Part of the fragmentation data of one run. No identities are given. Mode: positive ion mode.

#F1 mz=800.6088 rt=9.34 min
104.077:16 105.079:2 132.076:5 133.074:1 178.087:2 184.052:15 184.866:1 185.057:2 297.124:1 544.357:1 554.481:1 575.427:2 797.522:2 797.601:2 797.659:1 798.547:2 798.635:1 800.608:100

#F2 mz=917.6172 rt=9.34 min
104.077:82 184.054:31 415.172:17 416.171:16 471.234:24 472.237:17 492.382:12 510.389:83 511.387:18 527.292:25 528.299:12 581.235:15 639.280:18 675.356:17 774.555:100 775.555:55 776.555:37 898.679:14

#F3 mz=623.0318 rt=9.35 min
269.923:4 289.930:5 331.944:7 333.939:4 351.951:7 353.946:3 393.964:16 413.971:11 415.967:10 455.983:16 457.978:5 475.990:16 477.986:27 478.981:3 540.004:73 541.008:8 558.016:25 623.032:100

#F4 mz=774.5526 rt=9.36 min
184.053:7 346.261:2 494.312:1 612.498:2 613.503:1 771.509:1 772.511:1 774.553:100

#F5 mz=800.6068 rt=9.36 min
104.077:17 132.076:8 178.090:2 184.053:17 185.056:1 191.988:1 257.216:2 280.255:1 283.008:1 284.802:3 521.316:1 575.437:1 738.506:1 797.522:3 797.629:1 798.540:3 798.633:2 800.607:100

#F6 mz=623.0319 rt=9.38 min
289.931:6 290.915:4 291.925:5 331.943:11 351.951:8 353.946:5 373.957:4 393.964:18 413.970:12 415.966:11 455.984:17 457.979:5 475.990:21 477.985:34 540.004:83 541.005:10 558.014:26 623.031:100

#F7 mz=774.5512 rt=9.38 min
158.943:2 184.053:54 185.058:2 284.807:3 346.265:2 346.776:3 575.428:2 687.488:5 771.601:3 771.640:2 774.552:100

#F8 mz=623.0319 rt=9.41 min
289.931:6 331.943:12 351.953:7 373.955:4 393.963:19 413.969:12 415.965:11 455.983:16 457.981:6 475.990:20 477.985:34 540.004:80 541.007:10 558.016:28 623.031:100

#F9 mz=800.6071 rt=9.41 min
104.077:18 132.075:6 178.090:3 184.053:12 184.867:2 185.056:3 226.935:1 284.072:1 361.268:1 519.284:5 520.298:2 544.359:1 629.474:2 739.555:1 797.519:16 797.626:2 798.527:11 800.606:100

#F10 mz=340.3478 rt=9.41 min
69.033:5 88.043:4 100.044:3 109.071:4 135.091:5 139.087:3 158.080:3 159.093:3 186.168:3 296.317:4 298.263:3 338.333:8 340.348:100

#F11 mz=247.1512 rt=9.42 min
107.029:11 124.060:100 125.060:17 145.082:5 148.062:27 165.094:6

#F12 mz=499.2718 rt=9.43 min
158.943:3 181.026:3 182.035:3 182.876:2 184.868:2 242.830:2 497.265:2 497.395:47 499.271:100

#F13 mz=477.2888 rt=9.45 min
80.914:8 147.091:10 184.869:5 253.027:100 254.033:20 271.035:5 305.210:4 307.099:7 309.093:57 310.091:18 327.105:5 339.183:7 342.216:4 365.161:41 461.252:8 475.331:4

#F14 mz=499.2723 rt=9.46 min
109.036:10 153.031:7 158.938:4 162.885:5 181.025:10 184.866:11 226.859:4 226.934:8 284.803:5 346.784:4 357.193:3 497.282:7 497.389:15 499.271:100

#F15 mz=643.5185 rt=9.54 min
95.054:5 109.071:5 262.238:75 263.243:15 264.254:9 280.252:30 281.253:6 334.297:5 500.480:100 501.483:40 502.491:14 503.495:4 518.492:91 519.495:37 520.502:19 521.505:5 640.445:6 640.944:5

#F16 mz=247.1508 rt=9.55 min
107.031:12 124.060:100 125.066:4 148.062:26 165.093:4 189.095:4 245.138:4

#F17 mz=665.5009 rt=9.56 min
129.978:27 147.989:100 158.944:7 184.867:8 284.801:16 538.514:16 539.526:14 540.475:71 541.476:34 542.487:20 558.484:70 559.489:24 560.489:14 561.490:7 622.026:29 623.035:7 663.484:11 665.502:81

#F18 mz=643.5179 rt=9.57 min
245.212:5 256.247:4 262.239:69 263.242:15 264.254:10 280.251:30 334.301:5 500.480:100 501.484:40 502.495:14 518.492:98 519.492:37 520.500:17 521.506:6 625.508:6

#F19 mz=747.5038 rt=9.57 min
109.071:1 127.013:1 184.053:7 185.020:1 216.904:1 239.224:1 313.262:3 325.211:1 389.188:1 491.260:7 492.265:2 493.258:1 497.305:17 498.308:5 499.316:1 687.479:1 744.515:1 747.504:100

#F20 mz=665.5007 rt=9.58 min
129.976:31 147.989:75 184.868:21 284.802:29 300.273:10 352.310:11 416.310:11 538.517:26 539.518:8 540.474:85 541.479:29 542.480:21 558.484:83 559.487:26 560.490:14 622.028:26 663.471:11 665.502:100

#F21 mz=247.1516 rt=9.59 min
107.031:10 124.060:100 125.062:5 148.065:12 165.089:15

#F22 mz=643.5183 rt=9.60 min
245.211:5 256.251:4 262.238:80 263.241:10 264.255:12 280.251:32 281.253:8 334.299:4 500.479:100 501.483:44 502.492:18 503.498:4 518.491:100 519.492:36 520.505:21 625.515:5

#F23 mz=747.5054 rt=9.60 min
124.973:5 184.053:50 184.868:5 185.055:5 284.812:5 309.164:5 383.356:8 397.345:5 491.258:9 497.309:20 498.316:5 603.533:9 687.479:11 709.380:6 744.586:11 745.517:5 745.569:6 747.505:100

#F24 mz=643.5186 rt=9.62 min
95.053:4 119.057:6 126.004:5 256.249:4 262.239:73 263.242:12 264.254:11 280.250:26 281.254:6 334.300:7 500.481:96 501.483:30 502.494:19 518.489:100 519.495:31 520.504:20 521.510:8 625.504:5

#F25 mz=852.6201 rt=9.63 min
99.086:4 127.120:5 155.153:4 184.053:17 226.936:6 253.277:8 309.304:5 425.296:4 428.295:4 512.324:6 667.604:100 668.607:51 669.618:13 687.478:18 688.484:7 850.627:4 850.733:10 852.632:7

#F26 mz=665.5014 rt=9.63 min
129.977:23 147.989:89 148.991:10 262.240:9 284.797:15 285.796:8 446.709:7 538.520:27 540.472:100 541.479:37 542.487:15 558.484:86 559.484:29 560.491:27 561.505:10 609.449:7 622.032:31 665.499:94

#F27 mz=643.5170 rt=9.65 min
81.036:4 95.053:5 245.209:4 256.251:5 262.239:78 263.241:21 264.252:13 280.249:26 500.479:100 501.485:33 502.490:20 503.493:6 518.490:94 519.493:30 520.498:19 521.509:7 625.512:6

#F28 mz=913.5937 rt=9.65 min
104.078:7 184.867:4 510.382:4 517.268:4 518.493:5 659.360:8 683.521:12 684.530:9 687.478:5 851.565:6 852.553:5 910.544:6 910.625:7 910.720:7 911.581:4 911.645:7 911.690:7 913.591:100

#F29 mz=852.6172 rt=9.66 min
71.050:6 85.068:7 128.120:7 169.174:7 184.053:31 243.195:9 352.794:8 425.299:8 546.182:16 576.206:6 667.531:5 667.604:100 668.609:48 669.617:13 687.479:12 688.477:9 850.568:7 852.616:6

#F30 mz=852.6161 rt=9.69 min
119.057:7 135.094:6 169.174:6 184.054:13 216.906:7 243.197:8 425.296:7 426.302:6 428.308:8 627.442:8 632.536:7 665.570:8 666.596:6 667.606:100 668.607:55 669.615:17 687.487:17 850.734:9

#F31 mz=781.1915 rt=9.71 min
91.024:2 184.051:2 223.049:3 224.043:1 281.042:2 285.804:1 286.996:2 299.050:3 355.059:6 356.061:3 357.060:6 359.027:2 360.013:3 361.019:2 372.095:1 373.087:2 779.500:1 781.190:100

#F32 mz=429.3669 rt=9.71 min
90.944:11 135.058:8 149.072:17 158.939:9 161.074:7 165.068:100 166.072:16 177.068:11 177.108:8 184.871:15 191.086:10 203.084:7 205.100:10 219.125:8 367.181:13 427.204:14 427.292:15 429.365:13

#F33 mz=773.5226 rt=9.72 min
184.053:38 185.058:3 223.049:6 284.995:6 299.050:11 341.010:5 355.060:19 356.059:5 359.021:10 415.035:4 429.083:5 469.306:4 497.302:18 498.311:5 517.282:8 771.568:4 771.611:6 773.522:100

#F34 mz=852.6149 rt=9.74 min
85.069:7 141.138:16 169.172:8 184.052:20 253.278:7 284.802:7 428.312:9 665.578:7 667.603:100 668.610:57 669.607:19 670.615:7 687.481:9 708.475:31 709.469:13 850.572:8 850.699:12 852.617:19

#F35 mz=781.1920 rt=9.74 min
90.943:7 119.061:8 184.050:7 184.870:9 284.806:12 299.048:7 321.312:7 352.793:9 355.061:10 500.480:5 611.434:6 612.507:6 713.496:24 714.510:6 717.485:5 777.543:5 778.641:6 781.190:100

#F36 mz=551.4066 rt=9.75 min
184.870:100 237.093:24 268.286:41 284.797:22 296.233:22 296.315:39 297.321:28 301.201:25 321.181:23 356.382:23 385.220:29 549.398:23 551.408:83

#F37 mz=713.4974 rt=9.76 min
329.201:4 331.268:2 352.796:4 355.174:4 369.196:17 370.198:5 387.208:3 393.738:2 429.221:11 646.544:2 653.480:11 654.482:3 710.481:3 710.546:13 710.617:3 711.446:3 711.542:26 713.497:100

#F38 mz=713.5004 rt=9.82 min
158.941:6 184.053:7 226.935:6 284.801:5 329.202:7 333.155:4 369.199:18 429.216:8 430.223:4 577.414:4 702.399:6 711.541:100 713.499:48

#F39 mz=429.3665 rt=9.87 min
90.944:11 105.040:6 137.073:7 149.071:17 158.940:5 163.089:11 165.069:100 166.070:5 167.050:5 173.109:6 177.069:32 191.086:12 205.103:13 219.120:10 367.176:11 427.199:19 427.298:21 429.367:17

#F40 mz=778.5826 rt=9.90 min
104.077:1 149.042:1 184.053:4 185.058:1 199.128:1 226.929:1 242.834:1 286.797:1 299.046:1 359.022:1 383.354:1 496.323:1 581.442:1 602.519:1 611.483:1 775.564:2 776.548:1 778.586:100

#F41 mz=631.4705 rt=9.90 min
90.945:2 121.072:1 133.076:1 158.942:2 184.871:1 223.044:1 296.983:1 325.201:1 327.219:4 353.218:2 355.180:1 357.061:1 373.230:2 628.468:3 629.362:1 629.463:4 629.535:2 631.470:100

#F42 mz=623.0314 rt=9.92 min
289.931:6 290.914:4 331.944:10 351.950:6 353.948:4 373.958:4 393.963:19 413.970:11 415.966:10 455.983:15 457.979:6 475.990:18 477.985:30 478.985:4 540.004:81 541.007:9 558.015:26 623.031:100

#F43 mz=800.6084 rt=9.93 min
104.077:13 132.075:4 133.081:2 178.087:2 184.054:7 226.932:1 284.799:2 295.143:1 524.201:3 525.194:1 544.357:2 579.441:1 661.432:1 797.518:2 797.638:4 798.585:2 798.649:2 800.607:100

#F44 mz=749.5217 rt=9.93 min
80.914:2 104.077:2 147.094:3 158.942:2 184.054:3 302.809:3 355.198:2 361.266:2 383.362:4 493.276:7 494.282:3 497.304:16 498.311:5 581.457:3 688.502:2 746.568:2 747.515:3 749.518:100

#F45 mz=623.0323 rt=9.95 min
289.930:4 331.943:9 351.950:5 393.965:17 413.972:12 415.965:9 455.981:13 457.980:6 475.989:16 477.984:27 540.004:77 541.007:9 558.015:24 559.016:4 623.031:100

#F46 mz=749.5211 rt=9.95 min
123.092:1 184.054:1 185.022:1 239.223:1 284.799:1 313.261:2 314.270:1 383.355:1 475.327:1 493.273:5 494.279:2 495.278:1 497.306:13 498.310:2 499.311:1 747.532:1 747.586:1 749.521:100

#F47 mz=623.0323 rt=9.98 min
125.964:4 287.935:4 289.930:6 291.928:4 331.945:11 351.951:9 393.963:20 413.971:11 415.966:12 455.983:16 457.980:7 475.988:18 477.986:33 478.987:4 540.004:82 541.005:8 558.016:27 623.032:100

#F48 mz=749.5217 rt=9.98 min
127.009:1 184.056:2 285.807:1 327.224:1 342.762:1 378.235:1 383.356:2 428.365:1 437.176:1 493.274:8 494.277:2 497.303:20 498.313:6 579.446:1 581.449:1 746.616:1 747.555:1 749.519:100

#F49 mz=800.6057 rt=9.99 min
104.078:18 132.076:8 161.111:2 178.084:1 184.052:5 184.871:3 221.068:2 284.797:2 341.203:2 371.243:3 437.183:2 565.425:2 631.468:2 669.383:2 797.580:2 797.636:3 798.659:2 800.609:100

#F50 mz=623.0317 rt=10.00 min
262.240:5 269.923:4 289.931:6 290.916:4 331.944:10 351.952:6 353.948:5 393.964:20 413.972:12 415.966:11 455.983:19 457.976:5 475.990:17 477.985:37 540.004:88 541.008:10 558.016:26 623.031:100

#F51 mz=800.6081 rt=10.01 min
104.077:25 132.075:5 133.077:2 153.032:2 178.082:2 184.054:8 184.868:2 226.936:2 339.181:2 407.191:2 437.189:2 472.366:3 671.481:2 797.527:3 797.633:7 798.529:2 798.634:4 800.608:100

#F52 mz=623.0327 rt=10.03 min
262.239:5 269.922:4 289.931:6 290.916:5 331.943:9 351.951:7 393.965:18 395.957:5 413.970:11 415.967:13 455.984:15 457.978:6 475.990:21 477.987:34 540.004:85 541.008:12 558.014:30 623.032:100

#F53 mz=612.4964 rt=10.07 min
107.939:4 158.943:5 184.863:6 211.075:4 226.933:5 231.124:3 237.094:4 239.111:4 282.812:3 297.319:4 299.297:5 310.214:3 310.301:3 342.769:4 609.463:6 609.672:11 609.754:3 612.498:100

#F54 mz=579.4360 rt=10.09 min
107.055:5 119.058:3 161.108:2 261.227:2 282.267:3 295.178:3 296.278:3 313.307:3 323.159:3 323.188:12 324.196:6 325.168:3 325.205:11 326.203:3 327.225:4 577.338:3 577.437:48 579.437:100

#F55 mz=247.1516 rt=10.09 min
83.027:9 107.030:10 122.941:4 124.060:100 125.059:4 148.062:12

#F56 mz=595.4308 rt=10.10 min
90.944:2 111.051:2 147.091:2 219.085:2 226.940:2 237.093:3 275.186:2 325.202:2 327.329:2 337.165:4 339.186:3 340.188:2 341.202:4 592.439:2 592.678:9 593.444:6 593.681:5 595.432:100

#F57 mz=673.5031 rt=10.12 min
79.021:6 297.126:5 303.225:8 339.177:11 352.317:7 355.217:6 357.230:81 358.235:20 359.243:6 611.468:13 612.466:6 613.481:100 613.567:6 614.482:39 670.543:6 671.492:7 671.550:7 673.503:38

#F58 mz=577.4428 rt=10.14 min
107.937:1 119.059:1 121.074:1 237.130:1 253.123:1 295.176:8 296.179:2 323.191:5 324.192:2 325.202:2 491.227:1 535.395:3 575.337:1 575.417:2 575.468:1 577.443:100

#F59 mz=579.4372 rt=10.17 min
295.174:12 321.170:7 323.186:50 324.192:12 325.204:5 576.496:7 577.443:100 579.437:95

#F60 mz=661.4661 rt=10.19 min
179.049:3 189.035:2 207.046:6 208.047:2 225.059:26 243.072:2 377.186:4 437.213:6 489.316:8 490.331:2 546.365:4 549.337:18 550.340:5 601.442:11 602.450:4 658.502:14 659.509:10 661.465:100

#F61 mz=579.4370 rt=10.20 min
207.043:1 295.177:1 321.174:2 322.176:1 323.188:5 325.199:1 341.201:1 576.352:1 576.506:1 577.433:7 579.437:100

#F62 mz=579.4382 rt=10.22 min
321.169:1 323.186:4 324.194:1 577.429:3 579.437:100

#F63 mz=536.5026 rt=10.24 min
250.237:9 262.239:100 263.242:22 280.251:21

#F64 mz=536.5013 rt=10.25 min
250.239:10 256.248:5 262.239:100 263.243:23 280.251:18 281.255:5 282.266:8

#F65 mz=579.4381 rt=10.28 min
80.914:2 105.037:2 124.019:2 184.959:2 210.976:2 227.000:2 277.129:3 282.266:2 321.167:2 323.187:20 324.191:3 325.200:6 327.186:3 327.218:2 359.151:2 577.337:2 577.424:9 579.437:100

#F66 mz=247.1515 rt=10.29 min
80.915:6 107.029:8 124.060:100 125.065:5 145.074:5 145.940:5 148.062:19 165.090:13 189.094:5 205.077:6

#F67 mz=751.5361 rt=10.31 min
216.904:1 313.268:2 320.141:1 341.255:1 383.358:1 428.373:2 437.196:1 495.290:5 496.295:2 497.308:12 498.310:2 499.315:1 511.330:1 581.451:2 583.465:1 748.537:2 749.556:4 751.535:100

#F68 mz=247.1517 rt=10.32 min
107.031:18 114.947:4 116.040:4 124.059:100 135.947:5 145.948:5 148.062:30 165.092:8

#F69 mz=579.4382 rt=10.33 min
163.050:1 181.061:1 184.867:1 193.065:1 251.109:1 282.270:1 301.203:1 321.154:1 323.187:7 324.191:1 325.203:2 327.220:1 341.199:1 361.265:1 576.416:1 577.343:1 577.417:3 579.437:100

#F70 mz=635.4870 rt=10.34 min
80.913:1 142.914:2 158.944:1 184.867:3 277.097:1 295.165:1 315.192:1 321.190:1 353.223:8 354.227:2 579.438:6 580.447:2 581.453:2 593.436:2 632.505:2 633.157:2 633.440:2 635.487:100

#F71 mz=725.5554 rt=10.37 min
279.178:1 294.160:1 311.133:1 317.161:2 337.264:3 339.182:1 407.243:1 437.187:1 469.310:28 470.317:6 579.434:3 581.450:1 593.515:2 685.437:8 686.442:4 687.446:2 723.541:2 725.556:100

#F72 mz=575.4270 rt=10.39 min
95.056:2 119.059:2 184.871:3 206.877:2 323.188:4 339.130:2 339.182:3 341.199:2 351.170:7 437.192:3 463.301:21 464.306:4 572.506:2 573.284:2 573.400:4 573.443:4 573.480:5 575.426:100

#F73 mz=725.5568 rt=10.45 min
469.309:34 470.312:9 471.308:2 497.344:2 593.512:3 685.441:7 686.443:3 722.565:2 723.417:1 725.556:100

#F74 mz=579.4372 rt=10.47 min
95.015:4 121.072:5 123.012:3 145.076:3 149.073:4 157.078:6 163.089:3 165.067:4 175.089:16 187.092:4 215.121:4 231.120:4 233.133:3 323.188:66 324.192:13 325.202:12 577.422:18 579.435:100

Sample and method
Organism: Sarcophyton glaucum
Mass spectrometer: maXis
Preparation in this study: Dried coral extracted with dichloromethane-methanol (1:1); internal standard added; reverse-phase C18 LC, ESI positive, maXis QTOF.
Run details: material: soft coral tissue, dried; genotype: clade F; method: C18 reverse phase, ESI positive, maXis; extract: dichloromethane-methanol (1:1); latitude and longitude as deposited: 7.31 N, 134.52 E
Dataset: Sarcophyton coral samples from Palau
Tags: coral
